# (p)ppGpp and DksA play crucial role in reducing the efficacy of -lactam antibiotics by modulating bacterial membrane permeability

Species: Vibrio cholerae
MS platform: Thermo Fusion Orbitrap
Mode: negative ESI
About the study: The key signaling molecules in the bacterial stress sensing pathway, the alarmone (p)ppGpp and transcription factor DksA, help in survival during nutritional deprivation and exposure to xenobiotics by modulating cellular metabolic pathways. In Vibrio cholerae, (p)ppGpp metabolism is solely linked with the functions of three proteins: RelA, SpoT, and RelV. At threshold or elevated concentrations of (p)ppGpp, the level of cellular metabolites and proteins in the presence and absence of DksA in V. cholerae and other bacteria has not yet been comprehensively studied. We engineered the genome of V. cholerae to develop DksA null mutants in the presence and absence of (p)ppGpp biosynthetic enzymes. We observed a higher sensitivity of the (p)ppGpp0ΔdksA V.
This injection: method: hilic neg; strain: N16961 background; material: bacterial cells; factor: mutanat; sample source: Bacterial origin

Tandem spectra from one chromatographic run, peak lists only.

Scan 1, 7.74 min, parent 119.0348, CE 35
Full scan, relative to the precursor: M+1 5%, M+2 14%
59.0135=100.0

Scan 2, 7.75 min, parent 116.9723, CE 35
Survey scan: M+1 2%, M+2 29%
99.9253=24.5|73.0289=44.3|68.9297=12.9|59.0135=100.0

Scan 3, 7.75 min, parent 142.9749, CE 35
99.0060=6.2|61.0177=12.4|60.9927=2.9|60.0168=14.3|59.0135=100.0

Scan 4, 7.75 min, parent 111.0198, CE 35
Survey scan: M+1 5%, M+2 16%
111.0194=100.0|74.7633=43.1|73.9897=42.3|61.0172=51.0|51.4843=39.3|50.6538=39.4

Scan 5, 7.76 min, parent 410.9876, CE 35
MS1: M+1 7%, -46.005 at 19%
246.9809=100.0|190.0664=13.9|163.9383=14.9|141.0164=82.4|129.0792=15.0|117.0885=14.4|59.0135=66.1

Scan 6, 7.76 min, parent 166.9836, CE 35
166.9826=74.8|152.1234=48.8|148.9725=100.0|138.9523=54.6|76.9696=40.2|59.0134=89.0|53.0206=40.5

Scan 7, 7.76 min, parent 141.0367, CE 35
59.0135=100.0

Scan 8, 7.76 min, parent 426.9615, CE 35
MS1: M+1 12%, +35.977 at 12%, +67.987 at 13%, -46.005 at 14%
349.9104=8.4|328.9834=9.9|266.1495=8.1|262.0127=7.7|246.9806=76.7|222.9365=8.0|194.1232=7.1|180.8359=8.2|141.0165=100.0|59.0135=52.1

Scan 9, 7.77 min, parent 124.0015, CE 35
106.5161=62.0|80.2303=52.2|68.8778=51.4|68.5677=50.4|63.3768=59.1|61.4069=54.5|59.0133=100.0|58.2501=52.6|55.7047=60.5|54.7686=62.4|52.5900=54.7|51.3350=66.7

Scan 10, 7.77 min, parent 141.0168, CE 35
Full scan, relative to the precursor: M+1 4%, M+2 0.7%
59.0135=100.0

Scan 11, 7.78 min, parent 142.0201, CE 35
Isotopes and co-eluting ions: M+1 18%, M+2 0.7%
60.0168=21.2|59.0135=100.0

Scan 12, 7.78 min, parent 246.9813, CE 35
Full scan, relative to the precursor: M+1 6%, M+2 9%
215.1276=6.8|175.0752=7.3|141.0166=28.0|96.0769=5.7|93.8993=6.0|60.9532=6.0|59.8898=6.0|59.0135=100.0
